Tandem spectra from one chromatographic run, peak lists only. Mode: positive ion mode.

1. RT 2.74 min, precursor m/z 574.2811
mz;Relative intensity %
152.056;33
209.054;26
215.136;23
226.085;39
230.111;17
243.109;100
244.100;18
355.120;19
372.144;61
373.152;20

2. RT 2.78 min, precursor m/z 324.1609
mz;Relative intensity %
112.086;8
120.077;6
195.074;7
200.147;14
213.087;15
229.152;8
255.109;11
271.154;6
272.134;100
273.137;16

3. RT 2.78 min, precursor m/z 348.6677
mz;Relative intensity %
110.071;100
130.049;11
136.076;18
147.074;24
207.085;26
227.100;15
244.126;14
253.094;37
322.116;22
340.120;46

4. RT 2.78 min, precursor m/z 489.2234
mz;Relative intensity %
140.069;13
185.091;18
203.101;100
229.155;15
231.093;21
245.073;15
262.136;14
318.127;56
319.132;13
373.171;12

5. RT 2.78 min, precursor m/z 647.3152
mz;Relative intensity %
227.112;12
229.148;12
244.139;21
255.101;11
272.133;18
566.291;19
583.320;94
584.315;20
630.302;12
647.312;100

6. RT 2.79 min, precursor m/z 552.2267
mz;Relative intensity %
129.099;15
136.074;85
137.076;15
157.100;9
159.073;13
188.103;10
203.100;100
204.102;9
241.078;11
373.171;9

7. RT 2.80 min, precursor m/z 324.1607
mz;Relative intensity %
112.084;7
120.081;8
183.148;7
199.071;6
200.146;11
213.086;16
229.154;8
271.148;8
272.133;100
273.137;15

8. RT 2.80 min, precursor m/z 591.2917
mz;Relative intensity %
110.071;8
185.089;16
223.153;18
235.091;13
251.146;20
314.130;5
332.143;100
333.145;13
424.713;5
591.289;32

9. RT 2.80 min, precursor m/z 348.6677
mz;Relative intensity %
110.070;100
130.049;22
136.076;42
227.104;39
235.082;19
244.129;32
253.091;40
292.106;21
340.124;42
341.131;19

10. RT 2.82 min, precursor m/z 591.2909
mz;Relative intensity %
110.069;14
185.091;22
223.152;22
235.090;20
251.147;20
314.132;7
332.142;100
333.145;15
379.202;6
591.291;28

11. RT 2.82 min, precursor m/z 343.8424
mz;Relative intensity %
84.080;29
110.069;100
129.102;47
147.111;24
155.090;15
217.131;23
226.154;19
240.131;18
244.163;44
266.155;15

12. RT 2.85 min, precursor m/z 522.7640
mz;Relative intensity %
86.094;20
148.058;19
185.093;16
201.126;12
235.091;20
236.092;14
242.145;27
332.141;100
333.147;14
369.175;12

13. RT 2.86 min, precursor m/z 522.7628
mz;Relative intensity %
148.060;21
157.097;14
185.089;20
225.123;10
235.092;38
242.148;23
314.135;11
332.144;100
333.146;16
472.238;24

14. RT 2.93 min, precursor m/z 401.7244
mz;Relative intensity %
84.079;24
129.100;19
136.074;31
147.075;46
227.101;25
233.127;23
244.127;100
261.121;22
281.195;17
299.208;25

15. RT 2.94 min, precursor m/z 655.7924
mz;Relative intensity %
129.103;9
148.054;14
175.089;19
203.084;19
219.093;12
229.153;100
230.155;19
256.093;13
286.137;8
332.130;9

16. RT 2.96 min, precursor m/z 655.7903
mz;Relative intensity %
145.060;10
201.083;5
229.153;100
230.157;15
244.130;5
249.086;4
256.088;7
357.165;5
376.190;5
655.797;6

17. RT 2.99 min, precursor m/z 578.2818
mz;Relative intensity %
127.081;17
155.081;19
181.096;17
215.138;24
229.153;100
268.127;29
312.189;21
332.129;21
350.132;18
514.287;26

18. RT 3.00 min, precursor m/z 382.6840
mz;Relative intensity %
129.101;27
147.111;29
167.080;35
178.045;19
185.089;29
195.074;23
196.059;26
215.136;34
244.163;100
259.074;25

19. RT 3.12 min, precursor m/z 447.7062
mz;Relative intensity %
86.096;10
120.080;59
129.103;13
171.072;8
180.072;10
183.112;22
201.123;100
223.108;55
229.117;22
233.093;10

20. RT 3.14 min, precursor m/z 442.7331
mz;Relative intensity %
110.068;19
155.085;7
166.057;7
226.079;10
229.149;14
244.126;11
251.149;7
263.135;100
279.131;31
434.222;15

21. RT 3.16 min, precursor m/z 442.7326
mz;Relative intensity %
101.069;8
110.069;11
129.099;22
181.061;10
199.068;10
226.081;22
227.095;8
263.137;100
264.140;16
382.180;13

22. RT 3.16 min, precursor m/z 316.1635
mz;Relative intensity %
112.085;19
129.101;7
141.098;9
200.149;18
213.083;14
227.112;12
229.149;11
230.144;8
272.132;100
273.138;17

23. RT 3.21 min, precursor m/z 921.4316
mz;Relative intensity %
214.153;12
242.117;13
331.160;100
332.160;23
428.212;18
480.253;12
494.223;16
563.288;19
591.275;48
921.432;61

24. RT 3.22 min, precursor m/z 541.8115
mz;Relative intensity %
129.100;4
147.076;8
216.134;7
227.101;9
244.127;100
245.131;14
263.132;9
279.091;15
286.135;4
539.330;4

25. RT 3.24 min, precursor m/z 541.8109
mz;Relative intensity %
120.078;7
129.098;8
147.077;21
185.163;8
227.101;11
244.128;100
245.128;8
279.088;8
301.072;8
413.206;7

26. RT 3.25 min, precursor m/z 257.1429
mz;Relative intensity %
83.058;6
86.095;7
110.070;100
120.080;19
166.056;6
178.136;6
188.143;6
217.106;7
235.116;16
236.118;6

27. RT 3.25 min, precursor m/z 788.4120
mz;Relative intensity %
201.120;3
211.187;4
217.119;6
226.113;3
231.165;4
240.155;3
260.126;3
314.136;3
657.270;3
788.417;100

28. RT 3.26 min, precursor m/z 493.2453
mz;Relative intensity %
118.088;8
120.080;7
189.085;15
199.068;12
201.123;11
216.094;7
263.135;100
264.139;22
279.127;14
324.151;16

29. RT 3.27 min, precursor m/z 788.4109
mz;Relative intensity %
213.121;11
216.091;8
229.148;17
230.112;7
286.142;7
457.270;11
495.308;7
675.318;8
754.659;10
788.409;100

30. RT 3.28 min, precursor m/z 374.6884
mz;Relative intensity %
129.100;25
147.111;17
167.080;56
185.089;56
196.141;25
197.125;17
217.131;45
226.152;17
233.093;22
244.162;100

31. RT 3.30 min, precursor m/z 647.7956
mz;Relative intensity %
197.127;3
229.153;100
230.156;13
244.127;36
256.089;4
310.208;5
387.221;4
409.279;4
440.246;16
647.794;5

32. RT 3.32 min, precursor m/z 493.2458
mz;Relative intensity %
171.074;14
189.087;14
199.070;11
201.121;23
219.131;22
227.101;12
263.136;100
264.142;22
324.153;21
437.240;12

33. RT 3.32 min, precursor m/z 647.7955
mz;Relative intensity %
197.128;6
229.155;100
230.157;9
244.129;82
256.095;6
310.210;13
381.285;7
387.225;6
409.278;13
440.250;32

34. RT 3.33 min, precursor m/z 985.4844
mz;Relative intensity %
324.161;9
522.230;17
541.231;9
551.275;8
607.309;8
653.317;22
767.358;8
769.410;40
770.405;16
985.478;100

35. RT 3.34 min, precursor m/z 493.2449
mz;Relative intensity %
171.077;7
189.085;10
199.071;7
201.123;13
219.132;13
227.099;7
229.117;8
263.138;100
264.142;19
324.154;17

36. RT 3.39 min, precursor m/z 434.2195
mz;Relative intensity %
110.069;18
120.078;17
129.101;23
166.057;16
217.131;9
251.149;10
263.135;100
264.136;13
355.161;11
434.216;13

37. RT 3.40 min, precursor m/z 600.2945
mz;Relative intensity %
132.074;25
136.077;19
226.080;27
243.109;47
243.133;50
244.095;21
244.127;100
356.218;40
358.132;18
390.174;19

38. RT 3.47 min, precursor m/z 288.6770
mz;Relative intensity %
93.044;8
110.070;100
116.070;24
120.077;12
138.065;14
166.062;11
178.132;50
223.153;63
224.153;15
251.145;19

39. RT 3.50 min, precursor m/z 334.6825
mz;Relative intensity %
156.100;36
167.081;40
184.107;41
195.074;23
201.121;100
212.101;33
229.154;47
239.139;14
263.138;12
309.137;20

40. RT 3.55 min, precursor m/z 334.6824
mz;Relative intensity %
141.101;23
156.100;32
167.080;40
183.146;19
184.104;28
195.074;21
201.121;100
212.101;45
229.152;36
309.144;18

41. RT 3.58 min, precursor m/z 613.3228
mz;Relative intensity %
86.094;22
116.064;12
183.144;13
185.165;22
199.104;17
213.157;17
215.136;13
217.117;100
229.152;17
312.190;16

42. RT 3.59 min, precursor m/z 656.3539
mz;Relative intensity %
136.072;8
201.127;9
217.116;8
243.167;17
244.127;12
264.133;9
308.197;7
427.253;100
428.254;33
654.375;15

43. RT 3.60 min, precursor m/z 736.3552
mz;Relative intensity %
203.103;10
227.100;11
263.137;100
264.137;24
344.181;10
400.197;33
401.198;11
734.363;14
734.712;9
736.356;65

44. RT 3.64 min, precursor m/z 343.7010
mz;Relative intensity %
154.099;10
157.106;24
169.106;22
185.161;11
186.131;25
214.128;100
215.135;10
229.151;72
295.183;10
311.180;16

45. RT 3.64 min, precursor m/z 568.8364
mz;Relative intensity %
201.121;5
213.082;6
213.120;7
226.113;6
230.113;100
231.112;17
244.119;5
330.185;5
339.194;5
468.254;5

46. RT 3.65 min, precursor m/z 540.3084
mz;Relative intensity %
86.095;11
129.100;14
200.136;82
201.142;12
215.136;100
216.142;30
228.132;21
263.139;20
308.199;12
316.191;11

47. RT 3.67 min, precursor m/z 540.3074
mz;Relative intensity %
136.075;6
200.138;59
201.134;7
211.148;6
215.137;100
216.140;11
228.136;19
263.140;7
308.195;11
537.292;8

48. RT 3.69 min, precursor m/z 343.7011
mz;Relative intensity %
112.084;18
154.097;15
155.080;15
157.105;14
169.105;32
186.134;21
197.102;29
214.127;100
217.131;14
229.151;36

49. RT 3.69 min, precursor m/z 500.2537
mz;Relative intensity %
132.101;30
155.078;34
197.127;18
215.138;100
216.140;13
228.132;16
243.129;19
284.123;41
354.161;13
415.215;19

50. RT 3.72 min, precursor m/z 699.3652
mz;Relative intensity %
86.100;6
228.132;7
243.128;10
244.127;42
256.125;6
284.124;54
284.176;6
415.219;100
416.224;21
417.220;6

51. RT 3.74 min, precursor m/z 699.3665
mz;Relative intensity %
132.101;7
229.156;7
244.127;11
261.146;10
284.125;30
318.152;6
397.209;11
415.217;100
416.218;29
514.287;6

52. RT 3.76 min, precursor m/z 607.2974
mz;Relative intensity %
86.097;100
129.103;84
136.073;66
148.057;94
226.116;48
259.089;62
292.167;73
339.199;51
391.237;74
403.123;62

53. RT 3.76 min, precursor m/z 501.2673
mz;Relative intensity %
86.096;12
136.072;21
155.080;37
169.132;10
215.138;100
216.140;13
258.105;16
272.159;32
292.127;17
421.166;18

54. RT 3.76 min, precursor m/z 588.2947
mz;Relative intensity %
129.101;12
136.074;12
166.082;9
169.132;14
215.139;8
217.134;11
263.138;100
264.141;20
326.173;8
378.195;10

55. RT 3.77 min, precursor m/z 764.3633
mz;Relative intensity %
120.081;16
183.145;17
203.100;16
211.141;55
263.139;13
415.230;100
416.230;24
560.277;25
562.277;17
764.365;13

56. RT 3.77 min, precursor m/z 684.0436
mz;Relative intensity %
183.141;7
186.168;5
199.107;10
213.164;11
215.139;7
217.116;100
218.117;10
318.179;10
415.213;9
473.311;7

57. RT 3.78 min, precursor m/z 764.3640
mz;Relative intensity %
183.147;30
205.092;13
211.142;62
244.129;23
332.122;18
350.145;18
415.233;100
416.228;19
560.269;21
764.363;16

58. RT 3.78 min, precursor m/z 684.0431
mz;Relative intensity %
129.102;6
185.163;10
199.104;8
213.160;9
217.116;100
218.120;12
229.155;6
318.165;10
327.198;7
528.288;5

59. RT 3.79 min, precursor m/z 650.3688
mz;Relative intensity %
86.097;3
229.127;11
230.111;100
231.113;13
244.125;4
292.163;8
329.181;5
391.234;4
581.325;6
650.371;4

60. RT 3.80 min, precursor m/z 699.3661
mz;Relative intensity %
155.079;3
243.131;6
256.126;5
261.149;3
284.123;25
302.132;4
397.206;6
415.216;100
416.218;22
528.278;3

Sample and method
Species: Mus musculus
Instrument: maXis
Preparation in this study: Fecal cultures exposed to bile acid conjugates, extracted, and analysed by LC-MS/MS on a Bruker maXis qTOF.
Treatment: Tyr-conjugated bile acid
Dose: 50 uM
Method: LC-MS maXis
Material: fecal culture
Project: Fecul Cultures with Microbially Conjugated Bile Acids
